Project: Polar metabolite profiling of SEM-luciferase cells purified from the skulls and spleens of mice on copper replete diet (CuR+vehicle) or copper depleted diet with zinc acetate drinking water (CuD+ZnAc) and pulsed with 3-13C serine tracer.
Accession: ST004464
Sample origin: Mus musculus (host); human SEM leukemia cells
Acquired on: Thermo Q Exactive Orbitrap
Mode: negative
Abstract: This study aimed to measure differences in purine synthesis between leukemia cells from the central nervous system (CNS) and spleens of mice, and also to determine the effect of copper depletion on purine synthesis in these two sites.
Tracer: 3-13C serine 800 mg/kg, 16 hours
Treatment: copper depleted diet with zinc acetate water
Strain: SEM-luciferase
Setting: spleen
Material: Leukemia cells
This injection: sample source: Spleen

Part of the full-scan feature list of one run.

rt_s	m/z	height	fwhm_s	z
22	135.946	4.0e6	14	-
39	135.946	4.0e6	16	-
40	94.981	9.6e6	20	-
50	94.981	1.0e7	7	-
59	135.946	4.4e6	21	-
73	135.946	4.7e6	13	-
75	94.981	1.2e7	6	-
82	94.981	1.2e7	12	-
82	135.945	4.8e6	13	-
91	135.946	5.2e6	27	-
101	810.535	3.9e6	17	1
103	94.981	1.4e7	19	-
103	885.557	1.3e7	17	1
105	325.186	1.5e7	145	-
105	331.265	4.2e6	13	1
106	283.265	2.4e7	15	1
106	281.249	8.7e6	18	1
107	255.234	2.6e7	21	1
107	279.234	5.7e6	17	1
108	335.018	6.6e6	26	-
108	227.202	6.5e6	18	1
108	347.036	4.8e6	21	-
109	333.015	3.3e7	22	-
109	293.177	2.2e7	20	1
109	382.007	5.2e6	21	-
110	309.172	7.9e6	18	1
110	349.010	6.3e6	21	-
110	155.001	5.3e6	22	-
111	94.981	1.3e7	3	-
114	374.247	6.2e6	22	1
115	422.998	4.6e8	21	1
115	379.008	3.5e8	21	1
115	226.019	1.3e8	22	1
115	242.014	2.4e7	22	1
115	350.976	2.0e7	22	1
115	847.008	1.8e7	18	1
115	454.970	6.8e6	22	1
115	334.018	5.7e6	21	-
115	548.968	5.0e6	13	-
115	364.988	4.8e6	21	-
116	153.997	7.7e7	25	-
116	306.986	2.5e7	21	1
116	155.993	3.7e6	23	1
117	265.030	3.7e6	22	1
118	547.964	1.9e7	14	-
118	549.961	7.2e6	14	1
118	332.007	6.3e6	21	-
119	297.154	4.3e6	133	-
119	152.989	4.1e6	28	1
119	143.108	3.8e6	7	-
121	157.124	9.4e6	20	1
123	242.177	1.2e7	14	1
125	143.108	5.3e6	10	1
126	135.946	5.8e6	46	-
128	311.170	1.4e7	145	-
130	129.092	4.8e6	10	1
132	115.077	7.8e6	3	1
134	135.057	7.9e6	5	1
136	106.041	4.3e6	5	-
137	155.986	3.8e7	12	1
137	199.976	1.1e7	10	1
137	161.036	1.0e7	12	1
137	141.983	7.0e6	10	1
144	138.020	5.2e6	16	-
146	122.007	6.1e6	43	-
147	178.993	2.6e8	45	1
147	222.983	7.9e7	37	-
147	148.994	7.5e7	45	-
147	193.008	6.8e7	48	1
147	164.989	4.6e7	45	1
147	150.002	1.5e7	43	-
147	147.020	1.0e7	44	-
147	120.999	9.7e6	17	-
147	136.994	7.3e6	44	-
147	220.019	6.1e6	44	-
149	170.002	2.8e7	13	1
151	646.989	1.9e7	21	1
152	120.999	8.5e6	7	-
152	149.998	5.9e6	44	-
153	121.030	4.9e6	6	-
156	161.990	6.7e6	44	-
157	121.030	8.1e6	5	1
159	446.973	7.7e7	32	1
159	94.981	1.5e7	59	1
159	223.986	6.3e6	36	-
159	366.971	3.7e6	14	-
163	120.999	9.1e6	20	1
164	123.009	1.5e7	6	-
166	107.992	1.5e7	8	-
166	112.987	4.4e6	6	-
167	94.981	1.2e7	7	-
168	458.911	4.5e7	21	1
168	82.996	1.1e7	12	-
168	151.964	3.9e6	22	-
170	122.991	4.6e7	8	-
170	107.992	2.1e7	5	-
171	126.968	4.1e7	9	-
171	152.972	6.1e6	24	-
171	212.965	5.1e6	13	-
172	426.939	5.3e8	16	1
172	184.962	1.5e8	22	1
172	142.963	4.4e7	21	1
172	123.009	3.0e7	22	-
172	136.004	2.7e7	18	-
172	170.959	1.7e7	23	1
172	365.976	1.5e7	16	1
172	289.954	1.4e7	21	1
172	153.007	8.8e6	22	-
172	274.985	6.9e6	16	-
174	154.964	1.1e8	22	1
174	228.951	7.3e7	22	1
174	292.965	4.2e7	18	1
174	338.959	3.0e7	17	1
174	107.992	2.6e7	55	1
174	382.949	2.1e7	16	1
174	114.968	1.8e7	17	-
174	82.996	1.7e7	32	-
174	410.961	1.2e7	16	1
174	139.990	9.9e6	6	-
174	291.958	7.9e6	21	-
174	153.993	7.4e6	8	-
174	381.971	6.8e6	15	1
174	261.959	4.9e6	16	1
174	113.961	4.8e6	21	-
174	378.990	4.6e6	16	1
175	168.984	3.4e7	86	-
175	200.957	5.5e6	22	-
175	108.976	5.0e6	24	-
175	141.956	4.9e6	23	-
177	822.915	1.3e7	30	1
177	319.970	6.5e6	20	1
178	122.991	6.6e7	8	-
178	185.969	8.7e6	110	-
178	416.948	8.5e6	18	-
178	95.014	3.7e6	16	-
179	112.987	1.1e7	69	1
179	153.993	9.0e6	29	1
180	92.014	4.5e6	26	-
180	138.969	4.3e6	25	-
182	139.990	2.6e7	9	-
182	229.960	1.5e7	45	-
182	126.986	4.1e6	25	-
183	124.994	1.9e7	22	-
185	169.992	1.9e8	13	-
185	813.927	4.9e6	40	-
185	123.987	4.5e6	49	-
186	155.977	9.9e6	38	-
186	258.091	4.6e6	24	-
188	164.018	7.8e6	32	-
190	245.982	2.6e7	108	-
190	111.995	1.1e7	87	-
190	812.925	1.1e7	47	-
190	277.976	9.6e6	102	-
190	84.976	4.1e6	59	-
190	814.923	3.6e6	13	-
191	174.984	4.7e6	13	-
192	169.992	2.3e8	98	-
192	152.989	1.8e8	111	1
192	273.977	8.1e7	107	-
192	122.991	7.2e7	5	-
192	198.991	1.9e7	106	-
192	171.015	8.4e6	101	-
192	201.022	5.2e6	68	-
192	395.001	4.6e6	18	-
192	258.009	4.4e6	15	-
193	110.991	2.0e8	45	-
193	139.990	3.7e7	7	-
193	352.972	3.0e7	106	-
193	135.987	1.0e7	76	-
193	520.965	5.7e6	17	-
193	177.980	5.5e6	80	-
193	225.998	5.0e6	21	-
194	213.992	1.9e7	105	-
194	124.994	1.7e7	29	-
194	275.973	9.3e6	72	-
194	257.873	7.5e6	38	-
194	205.975	4.8e6	30	-
194	261.991	4.0e6	5	-
194	98.991	3.9e6	78	-
195	122.991	7.7e7	89	-
195	257.964	1.3e7	106	-
195	171.988	1.2e7	101	-
195	139.986	6.1e6	63	-
195	232.994	5.2e6	60	-
195	188.984	5.1e6	68	-
196	170.996	1.8e7	100	-
196	214.988	6.6e6	67	-
196	176.984	4.1e6	15	-
198	151.982	1.0e7	109	-
198	129.020	8.6e6	15	-
199	196.979	7.3e7	105	-
199	232.974	5.5e7	105	1
199	258.001	1.1e7	26	-
199	394.988	9.8e6	38	-
199	256.975	4.9e6	36	-
199	394.759	3.8e6	21	-
199	247.978	3.6e6	28	-
200	212.984	7.4e6	102	-
200	260.970	6.3e6	38	-
203	261.982	3.0e7	106	-
